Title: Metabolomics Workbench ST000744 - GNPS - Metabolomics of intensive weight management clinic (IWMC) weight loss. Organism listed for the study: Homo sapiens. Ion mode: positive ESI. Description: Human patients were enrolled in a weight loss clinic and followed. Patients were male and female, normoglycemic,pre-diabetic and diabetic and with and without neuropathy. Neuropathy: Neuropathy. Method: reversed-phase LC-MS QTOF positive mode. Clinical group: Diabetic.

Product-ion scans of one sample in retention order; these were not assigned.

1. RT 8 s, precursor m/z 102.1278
# Peak m/z,rel_int
60.0451,10000
60.0819,1439
102.1245,6104

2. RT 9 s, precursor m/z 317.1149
# Peak m/z,rel_int
59.0612,260
98.9742,601
212.9228,251
240.9079,275
256.9636,3938
257.9742,323
258.2453,292
282.2496,471
300.2592,221
317.1170,10000

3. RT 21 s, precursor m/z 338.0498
# Peak m/z,rel_int
71.0381,1470
88.0645,1738
105.0893,446
177.0420,10000
179.0396,9863
230.0468,643
232.0430,1102
283.0538,618
285.0469,2174
338.0488,1062

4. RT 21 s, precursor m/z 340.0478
# Peak m/z,rel_int
71.0380,1237
73.0354,764
88.0641,1609
177.0436,3347
179.0394,10000
181.0372,3376
232.0446,817
234.0399,717
285.0459,994
287.0436,1696

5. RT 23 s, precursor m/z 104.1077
# Peak m/z,rel_int
58.0657,1632
59.0746,171
60.0815,2610
64.0151,129
104.1053,10000

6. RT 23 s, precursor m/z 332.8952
# Peak m/z,rel_int
136.9395,10000
234.9167,6816
332.8943,2991

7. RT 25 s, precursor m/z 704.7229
# Peak m/z,rel_int
270.8273,1904
292.8757,2964
294.8735,2849
310.8486,1344
450.8106,1433
508.7809,1586
524.7393,2639
540.8790,1271
606.7626,4375
704.7281,10000

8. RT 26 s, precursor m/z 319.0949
# Peak m/z,rel_int
94.9284,239
136.9396,4329
138.9376,7559
218.9425,1945
220.9410,3979
234.9166,274
236.9147,2340
258.9832,303
274.9116,318
319.0973,10000

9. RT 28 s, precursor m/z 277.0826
# Peak m/z,rel_int
96.9235,202
112.8959,3247
136.9434,176
157.0481,302
203.0871,124
277.0851,10000

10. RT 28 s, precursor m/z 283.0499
# Peak m/z,rel_int
107.0869,89
114.9604,134
119.0493,322
137.0617,75
201.0860,173
212.1282,88
265.1078,119
265.1777,77
265.2281,84
283.0509,10000

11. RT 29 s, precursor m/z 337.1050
# Peak m/z,rel_int
59.0632,682
112.8965,1193
136.9399,651
136.9758,648
138.9367,885
176.8760,508
236.9151,811
238.9128,665
255.1031,623
337.1086,10000

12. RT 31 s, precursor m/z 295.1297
# Peak m/z,rel_int
112.8947,3324
114.8930,10000
136.9400,4479
149.0206,1089
158.0516,1051
162.1007,1049
212.0338,911
249.2198,2093
277.2173,8562
278.1320,1239

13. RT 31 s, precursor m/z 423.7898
# Peak m/z,rel_int
221.1519,7345
326.1505,4374
346.0250,5033
347.0247,10000
363.9278,3171
371.2470,3384
379.9244,2591
389.2714,7308
405.9180,3061
407.2765,7570

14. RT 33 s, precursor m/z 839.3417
# Peak m/z,rel_int
425.1365,4976
453.1671,10000
839.3418,1260

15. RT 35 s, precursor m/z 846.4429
# Peak m/z,rel_int
119.0855,1205
135.0802,387
281.1388,894
415.2114,10000
432.2383,5649
846.4438,2529

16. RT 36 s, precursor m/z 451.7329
# Peak m/z,rel_int
354.0835,5413
363.2535,1936
399.2851,7440
415.3200,10000
415.9454,2761
416.3121,8976
434.3227,3173
434.3502,2116
435.3082,3178
435.3215,5651

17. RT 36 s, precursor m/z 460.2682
# Peak m/z,rel_int
74.0991,96
107.0839,87
119.0855,1678
135.0792,381
279.2356,62
281.1378,158
415.2134,1786
421.9375,92
443.2063,1978
460.2682,10000

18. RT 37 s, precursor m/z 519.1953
# Peak m/z,rel_int
437.1945,10000
519.1968,2019

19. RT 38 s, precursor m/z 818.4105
# Peak m/z,rel_int
119.0842,930
281.1394,471
387.1804,2891
404.2068,1947
415.2114,10000
432.2386,6104
818.4100,4197

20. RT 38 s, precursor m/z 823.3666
# Peak m/z,rel_int
409.1612,2766
437.1941,10000
453.1680,855
823.3726,4624

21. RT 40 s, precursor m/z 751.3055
# Peak m/z,rel_int
337.1074,869
437.1949,10000
453.1683,1019
751.3104,2029

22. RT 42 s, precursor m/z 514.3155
# Peak m/z,rel_int
83.0865,100
99.0928,75
100.1116,1301
119.0843,569
135.0796,158
281.1391,146
320.0894,89
415.2120,1180
454.1642,1027
514.3162,10000

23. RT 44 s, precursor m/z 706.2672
# Peak m/z,rel_int
119.0840,344
158.9759,323
275.0383,4102
290.2684,313
291.2725,328
292.0640,590
292.2743,159
415.2119,1337
706.2670,10000

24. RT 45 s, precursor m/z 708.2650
# Peak m/z,rel_int
119.0845,377
275.0395,334
276.0428,311
277.0353,3772
294.0626,524
415.2112,1207
437.1930,460
438.1989,711
453.1666,450
708.2689,10000

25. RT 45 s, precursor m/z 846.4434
# Peak m/z,rel_int
119.0847,926
135.0792,305
281.1373,734
415.2104,10000
432.2376,3662
846.4429,1761

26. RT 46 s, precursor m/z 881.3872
# Peak m/z,rel_int
453.1655,4497
467.1828,10000
881.3890,3196

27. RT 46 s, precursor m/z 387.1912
# Peak m/z,rel_int
105.0695,426
175.0149,2805
227.0499,245
231.0778,500
275.0686,867
313.1207,453
314.1243,1404
331.1319,8154
370.1867,2241
387.1951,10000

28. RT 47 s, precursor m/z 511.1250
# Peak m/z,rel_int
96.9222,1193
97.0767,1818
396.1026,337
437.1942,3625
452.1702,1065
453.1696,10000
457.3716,340
458.3653,314
494.2296,974
511.1295,8438

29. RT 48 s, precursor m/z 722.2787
# Peak m/z,rel_int
160.9732,337
275.0387,388
276.0435,389
277.0370,3911
306.0809,496
307.0839,632
308.0780,8174
437.1926,334
454.1682,300
722.2846,10000

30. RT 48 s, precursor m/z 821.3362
# Peak m/z,rel_int
407.1393,1152
407.1832,851
437.1946,1298
453.1693,10000

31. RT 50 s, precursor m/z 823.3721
# Peak m/z,rel_int
408.1843,404
409.1680,4231
437.1922,10000
438.2042,412
439.1989,379
453.1682,1610
454.1700,931
455.1716,1757
823.3761,7617

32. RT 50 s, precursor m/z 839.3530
# Peak m/z,rel_int
423.1563,343
424.1601,615
425.1406,8208
453.1665,10000
454.1714,1009
455.1686,1611
839.3569,4614

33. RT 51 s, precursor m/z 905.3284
# Peak m/z,rel_int
453.1685,1224
491.1263,7100
491.2437,424
491.3718,425
616.1729,2089
616.1996,698
867.3501,815
867.3889,527
869.3624,516
905.3379,10000

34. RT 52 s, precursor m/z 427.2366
# Peak m/z,rel_int
59.0617,2045
119.0835,311
283.1779,145
284.1771,172
344.9754,120
363.3257,123
391.3183,373
409.3345,251
410.3215,301
427.2361,10000

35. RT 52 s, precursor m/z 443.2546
# Peak m/z,rel_int
59.0616,2462
119.0839,916
147.1163,749
301.1443,306
339.0100,260
361.3573,268
389.3432,1376
407.3520,1053
425.3569,364
443.2542,10000

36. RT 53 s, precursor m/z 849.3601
# Peak m/z,rel_int
416.2178,350
417.2178,330
435.1592,10000
437.1945,1587
453.1679,2013

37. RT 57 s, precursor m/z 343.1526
# Peak m/z,rel_int
77.0387,303
105.0321,3130
163.0746,10000
302.1431,970
343.1559,2141

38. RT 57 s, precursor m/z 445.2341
# Peak m/z,rel_int
59.0622,1738
119.0828,278
120.0897,228
220.9760,114
386.2229,137
391.3419,221
410.2874,170
427.3212,496
428.2143,1289
445.2397,10000

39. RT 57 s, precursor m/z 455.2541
# Peak m/z,rel_int
59.0624,2785
119.0861,268
438.2340,628
453.7265,200
455.2547,10000

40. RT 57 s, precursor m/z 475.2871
# Peak m/z,rel_int
59.0619,2697
119.0842,3956
120.0878,2056
161.1308,2029
162.1343,1848
262.1130,2258
263.1288,1784
264.1307,2034
440.2520,6083
458.2617,10000

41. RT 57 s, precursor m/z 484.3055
# Peak m/z,rel_int
88.1119,3296
327.2025,408
389.3401,549
395.3332,387
403.3580,2632
413.3440,2197
431.3506,5259
449.3631,3530
467.3751,4434
484.3077,10000

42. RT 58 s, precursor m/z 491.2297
# Peak m/z,rel_int
59.0622,1354
341.2563,198
403.3541,247
413.3508,225
431.2336,204
432.2322,256
437.3487,254
455.3564,486
473.3608,715
491.2338,10000

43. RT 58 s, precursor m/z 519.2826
# Peak m/z,rel_int
119.0856,770
184.0740,3737
185.0776,1017
415.2307,522
416.2179,2177
437.1924,10000
459.1778,2066
501.3204,1438
501.3945,1883
502.2918,2114

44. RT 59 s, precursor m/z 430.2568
# Peak m/z,rel_int
88.1132,10000
119.0840,1538
133.0636,3857
133.1046,1424
279.1248,3308
279.1352,1151
381.2620,1125
395.3163,1933
412.3029,1462
413.2015,7233

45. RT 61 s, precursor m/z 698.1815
# Peak m/z,rel_int
420.1903,561
521.1345,592
594.1738,2002
638.1596,10000
656.1734,1064
698.1816,6670

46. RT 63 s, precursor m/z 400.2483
# Peak m/z,rel_int
88.1121,10000
119.0839,784
133.0637,3660
187.1098,759
233.1180,3726
318.1245,565
337.1803,898
383.1875,1613
383.2809,701
400.2481,8652

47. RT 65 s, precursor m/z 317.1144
# Peak m/z,rel_int
109.1034,131
236.2521,133
246.2265,197
256.9635,422
264.2403,386
281.2460,199
282.2513,2338
299.2805,122
300.2621,1536
317.1157,10000

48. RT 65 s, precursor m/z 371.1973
# Peak m/z,rel_int
59.0625,8164
133.0693,400
145.0993,366
185.1332,1005
268.2620,892
275.2732,351
371.1992,10000

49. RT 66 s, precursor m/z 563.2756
# Peak m/z,rel_int
59.0639,612
149.1102,82
285.1668,57
459.1689,216
466.3708,218
473.3893,73
503.3001,1017
527.4034,463
563.2771,10000

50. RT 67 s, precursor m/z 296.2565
# Peak m/z,rel_int
121.0278,311
149.0220,10000
205.0846,1553
279.1574,2510
296.2547,1713

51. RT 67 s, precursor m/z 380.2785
# Peak m/z,rel_int
102.1276,10000
149.0269,647
251.0455,486
271.0809,643
279.0903,746
289.0793,474
345.2394,415
363.1979,425
363.2992,1276
380.2741,4336

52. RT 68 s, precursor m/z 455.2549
# Peak m/z,rel_int
59.0620,3663
395.1747,110
397.1999,138
401.3433,111
419.3563,171
437.3539,194
438.3352,233
455.2521,10000

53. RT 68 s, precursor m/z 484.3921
# Peak m/z,rel_int
88.1118,1096
327.2035,1183
389.3369,726
403.3563,2939
413.3409,2194
421.3694,1992
431.3504,4456
449.3616,4033
467.3665,8359
484.3866,10000

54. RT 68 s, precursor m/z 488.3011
# Peak m/z,rel_int
119.0847,3589
135.0761,880
281.1381,859
337.1604,969
415.2100,7056
471.2563,1135
471.2880,1450
471.3242,830
471.3719,930
488.3036,10000

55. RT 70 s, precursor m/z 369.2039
# Peak m/z,rel_int
59.0632,4131
91.0507,3265
133.0658,4073
173.1344,3500
219.1459,3938
275.2823,10000
309.2203,5015
310.2704,3347
351.2268,3562
351.2493,4274

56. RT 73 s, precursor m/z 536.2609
# Peak m/z,rel_int
223.1697,1281
371.2964,1469
393.0819,1241
399.1798,1641
405.3075,1771
449.1440,2249
483.3736,1590
501.3937,10000
519.2363,7820
519.4052,5908

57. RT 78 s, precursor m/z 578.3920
# Peak m/z,rel_int
184.0721,1064
502.3290,547
520.3401,10000
578.3930,1709

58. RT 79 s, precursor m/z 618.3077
# Peak m/z,rel_int
104.1064,321
319.1965,568
439.1945,130
443.1866,222
455.1915,434
499.2097,213
502.2636,699
558.2878,1364
559.1658,291
618.3072,10000

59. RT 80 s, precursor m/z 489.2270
# Peak m/z,rel_int
59.0624,2534
119.0863,373
120.0868,280
392.3461,310
416.2146,1004
418.3844,271
429.3351,206
471.3465,203
472.2816,1451
489.2267,10000

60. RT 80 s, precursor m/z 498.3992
# Peak m/z,rel_int
89.0595,412
133.0858,818
184.0730,858
185.0791,396
186.0759,380
283.1779,302
327.2026,2007
463.3470,274
481.3742,1633
498.4003,10000

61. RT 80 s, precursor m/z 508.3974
# Peak m/z,rel_int
184.0726,5554
223.1675,982
341.2490,1525
375.3271,1105
437.3388,1732
437.3553,926
455.3508,2845
473.3618,10000
491.3753,9499
508.3958,3833

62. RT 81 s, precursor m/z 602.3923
# Peak m/z,rel_int
184.0733,692
526.3334,599
544.3411,10000
602.3949,1820

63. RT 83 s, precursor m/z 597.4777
# Peak m/z,rel_int
59.0622,1219
318.1168,699
319.1141,1539
319.1711,484
496.3448,718
517.3494,635
524.0966,695
524.1225,510
580.1714,2283
597.4858,10000

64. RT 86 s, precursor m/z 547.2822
# Peak m/z,rel_int
59.0620,497
104.1065,779
119.0854,384
124.9998,375
184.0726,10000
185.0751,2278
529.3481,3155
530.3793,1686
545.6255,331
547.2779,5454

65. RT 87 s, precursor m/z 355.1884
# Peak m/z,rel_int
59.0627,1092
119.0831,1255
144.0921,975
149.0181,967
159.1147,4097
188.1131,742
221.1175,2515
273.1800,8672
279.1542,678
355.1862,10000

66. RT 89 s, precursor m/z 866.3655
# Peak m/z,rel_int
518.3111,240
521.1401,466
594.1696,691
638.1568,7788
656.1713,826
866.3660,10000

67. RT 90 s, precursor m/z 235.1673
# Peak m/z,rel_int
57.0715,375
98.9732,227
107.0873,422
123.0472,138
135.0820,643
179.1066,1765
218.1035,183
219.1198,184
220.1266,1053
235.1712,10000

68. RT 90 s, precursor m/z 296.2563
# Peak m/z,rel_int
121.0280,341
149.0233,10000
205.0853,1691
279.1582,2087
296.2575,310

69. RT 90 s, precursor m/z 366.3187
# Peak m/z,rel_int
88.0778,532
88.1128,10000
195.1233,625
279.0911,445
349.2971,1790

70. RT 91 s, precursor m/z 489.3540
# Peak m/z,rel_int
59.0634,418
105.0685,692
392.3380,403
416.2184,377
436.3803,409
471.3387,320
471.3608,283
472.2806,733
472.4024,345
489.3567,10000

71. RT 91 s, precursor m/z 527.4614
# Peak m/z,rel_int
59.0630,10000
111.0872,879
113.0984,1141
184.0726,1294
459.2474,1405
484.2399,1574
484.2675,1049
492.3606,1587
518.3138,1357
520.3241,1903

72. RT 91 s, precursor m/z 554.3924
# Peak m/z,rel_int
184.0727,1462
478.3292,750
496.3402,10000
554.3939,1578

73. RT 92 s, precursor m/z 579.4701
# Peak m/z,rel_int
301.1411,10000
521.3471,1444

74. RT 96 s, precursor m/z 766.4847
# Peak m/z,rel_int
104.1053,325
459.2484,2415
460.2563,982
518.3212,10000
519.3264,5029
534.2928,420
766.4928,5376

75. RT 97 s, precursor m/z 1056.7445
# Peak m/z,rel_int
459.2485,536
518.3223,10000
1056.7434,7471

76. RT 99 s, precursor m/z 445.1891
# Peak m/z,rel_int
215.1422,228
223.0515,1094
257.0337,328
271.2041,326
279.1138,549
297.1267,254
333.0664,563
335.1758,402
389.1287,2500
445.1914,10000

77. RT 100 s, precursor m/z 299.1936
# Peak m/z,rel_int
96.9507,656
130.9383,1541
153.0197,210
187.0016,2202
243.0589,1119
243.0705,500
281.1896,317
281.2418,869
282.1726,317
299.1964,10000

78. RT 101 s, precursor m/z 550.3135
# Peak m/z,rel_int
119.0847,1974
133.0637,528
184.0704,819
237.1654,1495
279.1204,679
309.1355,742
399.2128,539
413.2014,743
533.2927,7979
550.3117,10000

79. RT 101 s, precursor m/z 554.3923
# Peak m/z,rel_int
184.0728,1065
478.3311,717
496.3407,10000
554.3939,1511

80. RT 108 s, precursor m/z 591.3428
# Peak m/z,rel_int
59.0611,401
279.2397,552
494.4149,768
531.3322,485
533.3549,1031
555.4529,1062
573.4305,576
573.4719,432
574.4369,396
591.3505,10000

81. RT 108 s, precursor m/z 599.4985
# Peak m/z,rel_int
59.0627,785
184.0708,75
319.1927,1672
321.2356,61
346.1820,189
511.3452,96
526.3054,97
544.3381,158
582.3651,61
599.4958,10000

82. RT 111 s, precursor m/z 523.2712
# Peak m/z,rel_int
59.0625,907
104.1073,2319
105.1119,606
124.9989,537
184.0733,10000
185.0757,2741
340.2905,513
505.3471,7371
521.6902,369
523.2704,3847

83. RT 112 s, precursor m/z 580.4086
# Peak m/z,rel_int
184.0720,956
301.1414,1376
302.1444,1177
504.3484,587
522.3563,10000
580.4086,3359

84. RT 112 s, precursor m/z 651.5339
# Peak m/z,rel_int
59.0626,684
163.1141,71
349.2064,152
591.3384,68
595.2346,136
595.2719,431
615.1635,69
633.4342,70
649.4467,106
651.5298,10000

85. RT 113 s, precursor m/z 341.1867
# Peak m/z,rel_int
165.0686,168
197.0547,138
229.0400,470
281.2478,164
304.8990,228
305.0703,171
309.2458,488
323.1792,235
323.2926,411
341.1862,10000

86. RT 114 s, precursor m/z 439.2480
# Peak m/z,rel_int
135.0805,537
159.1175,313
207.0986,485
263.1260,414
319.1933,10000
320.2007,449
379.2217,1846
439.2504,6802

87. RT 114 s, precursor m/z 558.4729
# Peak m/z,rel_int
245.2258,1214
263.2382,1772
281.2477,10000
299.2589,2839
317.2723,6504
487.4168,1135
505.4193,2637
523.4392,6396
541.4463,4927
558.4733,7129

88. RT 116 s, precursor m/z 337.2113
# Peak m/z,rel_int
59.0625,10000
151.0989,601
170.9929,368
319.1964,2883
320.2905,1265
337.2117,6572

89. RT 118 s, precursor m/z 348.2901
# Peak m/z,rel_int
98.9846,1720
113.0617,1884
151.0922,1109
185.9587,1025
235.1531,1482
313.2669,1198
331.0046,2988
331.1395,2189
331.2940,2874
348.2859,10000

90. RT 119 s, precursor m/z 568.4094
# Peak m/z,rel_int
184.0726,1123
492.3447,679
510.3553,10000
568.4075,1558

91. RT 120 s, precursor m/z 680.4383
# Peak m/z,rel_int
104.1081,217
184.0742,560
495.2708,223
540.3177,1526
540.8278,252
620.1979,306
622.4004,343
663.4498,1722
663.4908,606
680.4464,10000

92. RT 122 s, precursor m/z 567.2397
# Peak m/z,rel_int
59.0629,1431
403.2931,339
447.2743,692
507.2913,323
509.3881,439
526.2383,811
532.4392,727
549.4421,605
550.4489,238
567.2391,10000

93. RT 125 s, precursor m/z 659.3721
# Peak m/z,rel_int
87.0565,600
128.1196,441
129.1025,4802
133.0891,213
459.2745,264
460.2929,370
553.2631,597
599.3729,242
618.2005,307
659.3704,10000

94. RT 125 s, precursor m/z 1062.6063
# Peak m/z,rel_int
473.2626,761
532.3381,10000
553.2448,405
553.2908,342
554.2619,426
1062.6002,4285

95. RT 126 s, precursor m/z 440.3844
# Peak m/z,rel_int
89.0606,520
133.0864,870
134.0887,715
239.1500,1840
240.1530,3032
241.1556,3208
387.3240,698
405.3282,385
423.3596,4114
440.3841,10000

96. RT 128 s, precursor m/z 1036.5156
# Peak m/z,rel_int
119.0848,300
397.2004,677
411.1820,303
531.2758,10000
547.2709,324
548.3015,5278
1036.5143,4915

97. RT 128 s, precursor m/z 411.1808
# Peak m/z,rel_int
133.0643,4814
243.1036,576
261.1121,298
277.1049,384
296.1956,873
304.7007,846
310.1719,975
351.2114,519
351.2387,1396
411.1775,10000

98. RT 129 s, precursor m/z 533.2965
# Peak m/z,rel_int
119.0850,10000
120.0884,5479
121.0922,1012
133.0644,2257
134.0679,1203
237.1624,1292
263.1295,870
398.2061,1007
399.2109,2239
413.1868,2012

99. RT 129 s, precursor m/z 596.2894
# Peak m/z,rel_int
317.1162,3111
318.1215,4226
392.3624,2326
436.3617,1840
543.4704,2264
560.4570,2399
560.4786,6750
561.4805,5000
578.4848,10000
578.5134,2034

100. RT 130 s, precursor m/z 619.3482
# Peak m/z,rel_int
88.1122,10000
89.1154,1573
119.0836,412
531.2742,1475
532.2792,901
559.3641,589
617.4096,379

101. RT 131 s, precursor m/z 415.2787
# Peak m/z,rel_int
119.0846,671
295.1949,10000
313.2081,431
355.2185,2097
355.2555,416
415.2831,7827

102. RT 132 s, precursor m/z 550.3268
# Peak m/z,rel_int
119.0851,1641
120.0884,878
133.0633,356
263.1250,340
264.1309,327
398.2043,311
399.2069,594
490.2192,320
533.2811,10000

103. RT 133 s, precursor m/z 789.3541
# Peak m/z,rel_int
301.1406,1449
455.1236,534
455.1397,623
511.1974,10000
533.3527,422
789.3476,6479

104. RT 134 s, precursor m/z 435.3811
# Peak m/z,rel_int
59.0631,10000
353.1438,2006
353.2597,3209
375.2282,1103
377.1157,2211
377.1943,7420
377.2105,1244
399.3309,1706
417.3350,4278
418.2106,2910

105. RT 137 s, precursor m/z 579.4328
# Peak m/z,rel_int
301.1414,10000
301.2118,2177
561.4872,602
579.4313,3733

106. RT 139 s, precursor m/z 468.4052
# Peak m/z,rel_int
283.1826,1020
391.3565,1487
397.3535,1392
405.3720,2195
408.2489,457
415.3563,8569
433.3717,10000
451.3814,3472
451.4016,764
468.3997,6133

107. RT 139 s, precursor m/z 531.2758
# Peak m/z,rel_int
119.0848,3667
133.0643,801
235.1471,293
243.1003,189
263.1271,560
307.1160,415
397.2014,920
411.1826,613
472.3080,317
531.2778,10000

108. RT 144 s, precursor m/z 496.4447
# Peak m/z,rel_int
89.0595,1153
133.0846,1886
177.1105,1178
239.1482,331
283.1744,10000
479.3947,3161

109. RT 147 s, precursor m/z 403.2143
# Peak m/z,rel_int
321.2087,7437
343.2032,2351
362.2397,1323
368.3212,242
403.2144,10000

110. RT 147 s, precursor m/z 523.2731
# Peak m/z,rel_int
59.0629,1265
403.2145,3271
463.1423,378
463.2124,695
463.2320,339
463.3357,478
469.4083,281
487.4173,999
505.4269,4033
523.2738,10000

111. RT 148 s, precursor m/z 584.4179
# Peak m/z,rel_int
219.1738,10000
220.1772,7468
371.2296,688
525.3822,346
526.3792,1437
567.4510,970

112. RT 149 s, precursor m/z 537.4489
# Peak m/z,rel_int
59.0626,873
277.2222,272
477.2784,490
479.2021,295
502.4312,201
519.4128,460
519.4739,204
520.3923,793
520.4173,808
537.4468,10000

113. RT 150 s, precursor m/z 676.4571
# Peak m/z,rel_int
184.0725,847
557.1647,421
616.1777,10000
640.4567,304
676.4583,6640

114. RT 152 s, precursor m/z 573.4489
# Peak m/z,rel_int
104.1044,137
313.2157,316
513.3181,658
514.2947,1593
514.3136,608
537.4122,207
541.3950,208
555.4404,1655
555.4756,1534
573.4561,10000

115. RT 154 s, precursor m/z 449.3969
# Peak m/z,rel_int
59.0617,7481
59.0720,1079
260.9769,698
389.2424,3196
403.3761,4122
413.3248,439
413.3506,2195
431.3530,10000

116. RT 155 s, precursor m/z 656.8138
# Peak m/z,rel_int
527.1786,785
581.2449,2484
583.2496,4138
584.2492,974
637.3054,7305
638.3050,748
639.3123,10000
640.3119,4595
654.3316,1213
656.8090,2522

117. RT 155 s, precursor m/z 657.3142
# Peak m/z,rel_int
528.1926,524
581.2452,476
582.2468,515
583.2491,887
584.2507,2612
637.3065,1274
638.3112,1290
639.3154,472
640.3157,10000

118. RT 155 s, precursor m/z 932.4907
# Peak m/z,rel_int
581.2458,1058
637.3076,10000
654.3323,6445
932.4873,1682
